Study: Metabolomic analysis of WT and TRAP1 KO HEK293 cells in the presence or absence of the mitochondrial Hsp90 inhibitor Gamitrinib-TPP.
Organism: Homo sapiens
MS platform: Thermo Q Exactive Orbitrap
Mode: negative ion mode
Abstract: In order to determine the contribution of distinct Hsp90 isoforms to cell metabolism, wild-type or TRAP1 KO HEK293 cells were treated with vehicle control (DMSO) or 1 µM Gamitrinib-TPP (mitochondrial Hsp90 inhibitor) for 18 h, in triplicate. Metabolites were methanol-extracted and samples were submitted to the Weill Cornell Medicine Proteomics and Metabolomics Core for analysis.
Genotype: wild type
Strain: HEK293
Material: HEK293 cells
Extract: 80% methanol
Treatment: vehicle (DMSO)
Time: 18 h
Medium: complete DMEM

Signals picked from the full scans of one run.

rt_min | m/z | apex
7.37 | 459.196 | 2.8e4
7.39 | 316.080 | 4.8e4
7.39 | 131.094 | 4.4e4
7.39 | 464.113 | 4.0e4
7.39 | 303.081 | 3.8e4
7.39 | 322.088 | 3.6e4
7.39 | 321.081 | 3.2e4
7.39 | 404.092 | 3.2e4
7.41 | 276.062 | 5.6e4
7.41 | 349.077 | 3.1e4
7.41 | 244.100 | 3.0e4
7.41 | 398.083 | 2.7e4
7.43 | 382.110 | 1.6e5
7.43 | 140.973 | 2.7e4
7.45 | 207.078 | 3.0e4
7.52 | 147.066 | 6.9e4
7.54 | 196.073 | 9.4e4
7.54 | 212.054 | 6.9e4
7.54 | 148.008 | 6.4e4
7.58 | 283.128 | 3.0e4
7.60 | 121.051 | 9.0e4
7.60 | 162.042 | 4.7e4
7.60 | 458.100 | 4.6e4
7.60 | 202.029 | 4.3e4
7.60 | 248.973 | 3.8e4
7.60 | 416.089 | 3.5e4
7.60 | 392.070 | 3.2e4
7.60 | 248.021 | 2.8e4
7.62 | 188.046 | 2.2e5
7.62 | 215.065 | 1.8e5
7.62 | 130.094 | 1.3e5
7.62 | 354.102 | 1.3e5
7.62 | 130.127 | 1.1e5
7.62 | 130.098 | 3.7e4
7.62 | 155.010 | 3.6e4
7.62 | 425.176 | 3.3e4
7.62 | 336.964 | 2.8e4
7.64 | 283.164 | 4.1e5
7.64 | 294.094 | 2.8e5
7.64 | 272.099 | 2.0e5
7.64 | 170.080 | 1.6e5
7.64 | 141.030 | 1.5e5
7.64 | 376.097 | 1.0e5
7.64 | 198.075 | 9.4e4
7.64 | 436.105 | 8.1e4
7.64 | 370.080 | 7.2e4
7.64 | 452.083 | 4.8e4
7.64 | 365.167 | 4.2e4
7.64 | 190.018 | 3.0e4
7.64 | 133.052 | 2.7e4
7.66 | 181.072 | 3.0e5
7.66 | 130.083 | 2.8e5
7.66 | 130.126 | 8.9e4
7.66 | 288.077 | 8.4e4
7.66 | 168.014 | 7.6e4
7.66 | 190.043 | 6.3e4
7.66 | 334.086 | 5.8e4
7.66 | 518.109 | 5.1e4
7.66 | 130.071 | 4.2e4
7.66 | 121.039 | 4.1e4
7.66 | 310.068 | 4.0e4
7.66 | 400.058 | 2.9e4
7.66 | 99.028 | 2.8e4
7.66 | 589.184 | 2.8e4
7.68 | 130.082 | 3.0e5
7.68 | 190.072 | 2.2e5
7.68 | 144.067 | 2.0e5
7.68 | 105.019 | 1.4e5
7.68 | 124.004 | 1.1e5
7.68 | 169.062 | 7.2e4
7.68 | 141.011 | 6.9e4
7.68 | 128.072 | 5.6e4
7.68 | 304.053 | 4.6e4
7.68 | 534.084 | 3.1e4
7.70 | 216.088 | 6.8e4
7.70 | 295.097 | 3.3e4
7.70 | 185.057 | 3.1e4
7.73 | 231.045 | 5.6e4
7.75 | 94.991 | 9.9e4
7.75 | 141.011 | 6.9e4
7.75 | 278.987 | 3.7e4
7.77 | 320.997 | 3.3e4
7.79 | 172.062 | 8.0e4
7.81 | 196.029 | 4.0e5
7.81 | 174.993 | 6.5e4
7.81 | 141.025 | 3.2e4
7.81 | 314.928 | 2.7e4
7.81 | 360.990 | 2.7e4
7.83 | 154.947 | 1.1e5
7.83 | 236.992 | 1.1e5
7.83 | 408.128 | 7.6e4
7.83 | 463.012 | 4.8e4
7.83 | 178.018 | 3.8e4
7.83 | 302.948 | 3.0e4
7.83 | 490.132 | 3.0e4
7.86 | 283.029 | 2.3e5
7.86 | 365.032 | 1.1e5
7.86 | 173.958 | 1.1e5
7.86 | 286.974 | 5.7e4
7.86 | 447.035 | 5.6e4
7.86 | 170.997 | 4.7e4
7.86 | 206.082 | 4.0e4
7.86 | 282.135 | 2.8e4
7.88 | 194.906 | 7.7e4
7.88 | 202.109 | 3.6e4
7.88 | 254.949 | 3.0e4
7.88 | 242.078 | 2.9e4
7.90 | 232.925 | 6.4e4
7.90 | 224.023 | 3.1e4
7.90 | 336.899 | 3.0e4
7.92 | 285.086 | 2.6e5
7.92 | 119.039 | 2.9e4
7.94 | 150.023 | 4.2e4
7.94 | 261.041 | 2.9e4
7.96 | 367.089 | 9.7e4
7.96 | 299.071 | 4.2e4
7.96 | 301.060 | 3.1e4
7.96 | 256.060 | 2.8e4
7.98 | 206.002 | 1.6e5
7.98 | 374.143 | 6.0e4
7.98 | 307.068 | 5.3e4
7.98 | 352.043 | 3.5e4
7.98 | 223.082 | 3.0e4
7.98 | 456.147 | 2.8e4
8.01 | 172.098 | 9.0e4
8.01 | 290.056 | 5.4e4
8.01 | 372.059 | 4.9e4
8.01 | 374.116 | 4.5e4
8.01 | 246.021 | 4.0e4
8.01 | 232.026 | 3.5e4
8.01 | 454.062 | 3.4e4
8.03 | 244.032 | 7.1e4
8.03 | 315.097 | 5.3e4
8.03 | 149.043 | 5.1e4
8.03 | 242.065 | 4.9e4
8.03 | 142.026 | 4.7e4
8.03 | 114.024 | 3.5e4
8.03 | 336.011 | 2.9e4
8.05 | 312.050 | 1.1e5
8.05 | 188.036 | 9.7e4
8.05 | 219.078 | 3.9e4
8.05 | 270.040 | 3.4e4
8.05 | 119.031 | 3.3e4
8.05 | 102.031 | 2.7e4
8.07 | 319.077 | 2.2e5
8.07 | 218.104 | 9.9e4
8.07 | 125.001 | 7.9e4
8.07 | 322.009 | 6.9e4
8.07 | 208.000 | 5.8e4
8.07 | 394.053 | 5.7e4
8.07 | 192.034 | 4.6e4
8.07 | 216.031 | 4.4e4
8.07 | 149.041 | 3.3e4
8.07 | 215.033 | 3.2e4
8.07 | 342.061 | 3.2e4
8.07 | 248.150 | 3.1e4
8.07 | 158.127 | 2.8e4
8.09 | 260.058 | 2.3e5
8.09 | 233.021 | 1.9e5
8.09 | 89.048 | 1.2e5
8.09 | 269.979 | 9.1e4
8.09 | 241.031 | 5.6e4
8.09 | 272.973 | 3.7e4
8.09 | 232.037 | 3.2e4
8.09 | 388.035 | 3.1e4
8.11 | 270.976 | 3.6e5
8.11 | 89.003 | 3.1e5
8.11 | 179.056 | 2.5e5
8.11 | 287.990 | 2.1e5
8.11 | 208.935 | 1.5e5
8.11 | 289.985 | 1.0e5
8.11 | 210.932 | 5.6e4
8.11 | 211.009 | 5.4e4
8.11 | 89.012 | 5.1e4
8.11 | 455.063 | 2.9e4
8.11 | 425.053 | 2.8e4
8.13 | 217.012 | 1.1e5
8.13 | 313.052 | 9.2e4
8.13 | 89.036 | 8.1e4
8.13 | 389.038 | 4.3e4
8.13 | 293.023 | 3.5e4
8.13 | 263.044 | 2.8e4
8.13 | 300.112 | 2.7e4
8.15 | 98.025 | 3.8e5
8.15 | 115.021 | 2.3e5
8.15 | 192.998 | 1.1e5
8.15 | 185.012 | 1.0e5
8.15 | 343.050 | 9.9e4
8.15 | 125.001 | 9.6e4
8.15 | 277.024 | 8.8e4
8.15 | 71.014 | 8.4e4
8.15 | 335.034 | 6.8e4
8.15 | 148.980 | 5.4e4
8.15 | 373.061 | 4.9e4
8.15 | 234.976 | 3.3e4
8.15 | 536.064 | 3.3e4
8.15 | 271.975 | 3.0e4
8.15 | 93.021 | 3.0e4
8.15 | 215.129 | 2.8e4
8.15 | 132.035 | 2.7e4
8.15 | 395.055 | 2.7e4
8.17 | 231.036 | 2.9e5
8.17 | 221.012 | 1.6e5
8.17 | 261.047 | 1.4e5
8.17 | 157.012 | 1.3e5
8.17 | 365.044 | 5.6e4
8.17 | 291.057 | 5.5e4
8.17 | 359.027 | 5.5e4
8.17 | 192.002 | 3.7e4
8.17 | 275.013 | 3.6e4
8.20 | 129.017 | 2.0e5
8.20 | 247.014 | 1.9e5
8.20 | 141.031 | 1.6e5
8.20 | 253.031 | 1.6e5
8.20 | 146.983 | 1.5e5
8.20 | 283.041 | 1.2e5
8.20 | 133.031 | 9.1e4
8.20 | 211.020 | 8.6e4
8.20 | 290.983 | 5.7e4
8.20 | 187.033 | 5.6e4
8.20 | 262.990 | 4.6e4
8.20 | 220.991 | 3.0e4
8.22 | 313.040 | 1.2e5
8.22 | 171.015 | 8.7e4
8.22 | 395.042 | 5.9e4
8.22 | 153.056 | 3.2e4
8.24 | 103.040 | 3.5e5
8.24 | 174.002 | 2.3e5
8.24 | 187.002 | 1.1e5
8.24 | 329.017 | 5.8e4
8.24 | 233.034 | 3.9e4
8.24 | 477.045 | 3.3e4
8.24 | 155.010 | 2.7e4
8.26 | 89.030 | 1.5e5
8.26 | 162.023 | 4.6e4
8.28 | 89.029 | 2.1e5
8.28 | 360.990 | 3.1e4
8.30 | 146.046 | 2.2e5
8.30 | 146.082 | 8.1e4
8.30 | 141.012 | 7.0e4
8.30 | 410.988 | 5.0e4
8.30 | 344.958 | 3.7e4
8.30 | 411.019 | 3.3e4
8.30 | 302.948 | 2.9e4
8.33 | 387.027 | 1.1e5
8.33 | 381.010 | 9.6e4
8.33 | 345.016 | 7.6e4
8.33 | 101.981 | 7.2e4
8.33 | 320.997 | 4.2e4
8.33 | 368.977 | 3.1e4
8.33 | 229.083 | 2.8e4
8.35 | 305.023 | 2.3e5
8.35 | 328.985 | 7.7e4
8.35 | 529.038 | 4.1e4
8.35 | 469.030 | 3.9e4
8.37 | 447.035 | 9.1e4
8.37 | 141.023 | 7.4e4
8.37 | 463.012 | 6.3e4
8.37 | 545.014 | 3.3e4
8.37 | 336.964 | 3.0e4
8.37 | 403.000 | 2.9e4
8.37 | 269.013 | 2.7e4
8.39 | 223.020 | 4.4e5
8.39 | 283.029 | 2.6e5
8.39 | 299.007 | 1.5e5
8.39 | 365.032 | 1.4e5
8.39 | 235.954 | 1.3e5
8.39 | 119.947 | 9.8e4
8.39 | 204.000 | 3.3e4
8.39 | 148.015 | 2.7e4
8.41 | 141.011 | 7.5e4
8.44 | 114.056 | 3.7e5
8.44 | 263.013 | 1.2e5
8.44 | 236.004 | 5.4e4
8.44 | 225.995 | 3.8e4
8.44 | 116.065 | 3.1e4
8.46 | 201.049 | 2.0e5
8.48 | 124.004 | 1.1e5
8.48 | 214.022 | 9.3e4
8.48 | 174.030 | 7.8e4
8.48 | 152.029 | 7.1e4
8.48 | 422.090 | 4.9e4
8.48 | 137.991 | 3.9e4
8.48 | 504.093 | 3.7e4
8.48 | 235.040 | 3.2e4
8.48 | 218.103 | 3.1e4
8.48 | 254.949 | 2.8e4
8.50 | 116.067 | 1.1e5
8.50 | 255.133 | 5.3e4
8.50 | 214.049 | 4.3e4
8.50 | 362.081 | 4.1e4
8.50 | 438.067 | 3.8e4
8.50 | 176.981 | 3.8e4
8.50 | 209.004 | 3.4e4
8.50 | 253.117 | 3.4e4
8.52 | 280.078 | 1.2e5
8.52 | 340.087 | 8.4e4
8.52 | 199.034 | 7.3e4
8.52 | 356.064 | 4.0e4
8.52 | 172.015 | 3.0e4
8.52 | 128.005 | 2.9e4
8.54 | 196.059 | 3.2e5
8.54 | 267.096 | 1.2e5
8.54 | 212.060 | 8.9e4
8.54 | 117.069 | 6.1e4
8.54 | 274.061 | 5.2e4
8.54 | 190.015 | 5.2e4
8.54 | 354.048 | 3.2e4
8.54 | 116.038 | 2.9e4
8.54 | 214.057 | 2.7e4
8.54 | 118.079 | 2.7e4
8.54 | 360.065 | 2.7e4
8.56 | 278.062 | 1.0e5
8.56 | 338.071 | 4.4e4
8.56 | 184.059 | 3.5e4
8.56 | 114.051 | 3.5e4
8.56 | 420.074 | 3.1e4
8.59 | 211.082 | 1.2e5
8.59 | 265.081 | 1.1e5
8.59 | 187.038 | 8.2e4
8.59 | 256.068 | 7.8e4
8.59 | 456.048 | 4.4e4
8.59 | 396.027 | 2.7e4
8.61 | 314.024 | 9.5e4
8.61 | 272.045 | 4.7e4
8.61 | 308.016 | 4.5e4
8.61 | 325.089 | 4.1e4
8.61 | 115.023 | 3.9e4
8.61 | 189.035 | 3.7e4
8.61 | 147.066 | 2.7e4
8.63 | 185.994 | 2.8e5
8.63 | 217.083 | 2.3e5
8.63 | 128.027 | 1.3e5
8.63 | 443.066 | 1.2e5
8.63 | 152.002 | 7.8e4
8.63 | 152.035 | 4.7e4
8.63 | 407.092 | 3.0e4
8.63 | 115.053 | 2.9e4
8.63 | 153.947 | 2.8e4
8.65 | 116.068 | 1.3e5
8.65 | 127.999 | 1.2e5
8.65 | 128.025 | 9.8e4
8.65 | 383.045 | 6.0e4
8.65 | 210.043 | 5.7e4
8.65 | 202.029 | 5.6e4
8.65 | 116.104 | 5.4e4
8.65 | 377.037 | 4.9e4
8.65 | 185.118 | 3.1e4
8.67 | 128.029 | 2.5e5
8.67 | 128.073 | 2.4e5
8.67 | 141.030 | 1.8e5
8.67 | 270.047 | 1.7e5
8.67 | 286.025 | 1.3e5
8.67 | 124.004 | 9.9e4
8.67 | 490.093 | 6.6e4
8.67 | 732.142 | 5.6e4
8.67 | 663.117 | 4.3e4
8.67 | 191.031 | 4.1e4
8.67 | 594.093 | 4.0e4
8.67 | 364.038 | 3.4e4
8.67 | 136.051 | 3.3e4
8.67 | 513.091 | 3.0e4
8.69 | 280.104 | 3.9e5
8.69 | 361.063 | 3.5e5
8.69 | 295.034 | 2.3e5
8.69 | 581.112 | 1.8e5
8.69 | 164.012 | 8.0e4
8.69 | 227.961 | 6.5e4
8.69 | 337.019 | 6.3e4
8.69 | 437.049 | 5.2e4
8.69 | 424.068 | 5.1e4
8.69 | 506.070 | 4.5e4
8.69 | 176.056 | 4.5e4
8.69 | 528.061 | 3.7e4
8.69 | 143.010 | 2.7e4
8.71 | 111.020 | 4.4e5
8.71 | 446.059 | 1.3e5
8.71 | 301.042 | 1.3e5
8.71 | 339.068 | 9.4e4
8.71 | 355.046 | 7.7e4
8.71 | 142.026 | 4.4e4
8.71 | 212.999 | 4.2e4
8.71 | 247.994 | 4.0e4
8.71 | 98.044 | 3.8e4
8.71 | 488.043 | 3.5e4
8.71 | 136.007 | 3.3e4
8.73 | 155.010 | 4.4e5
8.73 | 129.033 | 3.1e5
8.73 | 512.088 | 1.5e5
8.73 | 226.013 | 1.2e5
8.73 | 135.045 | 1.2e5
8.73 | 421.072 | 7.9e4
8.73 | 139.051 | 6.6e4
8.73 | 408.090 | 5.8e4
8.73 | 327.997 | 5.3e4
8.73 | 597.086 | 5.2e4
8.73 | 559.117 | 4.6e4
8.73 | 459.040 | 4.5e4
8.73 | 399.019 | 3.9e4
8.75 | 128.039 | 4.4e5
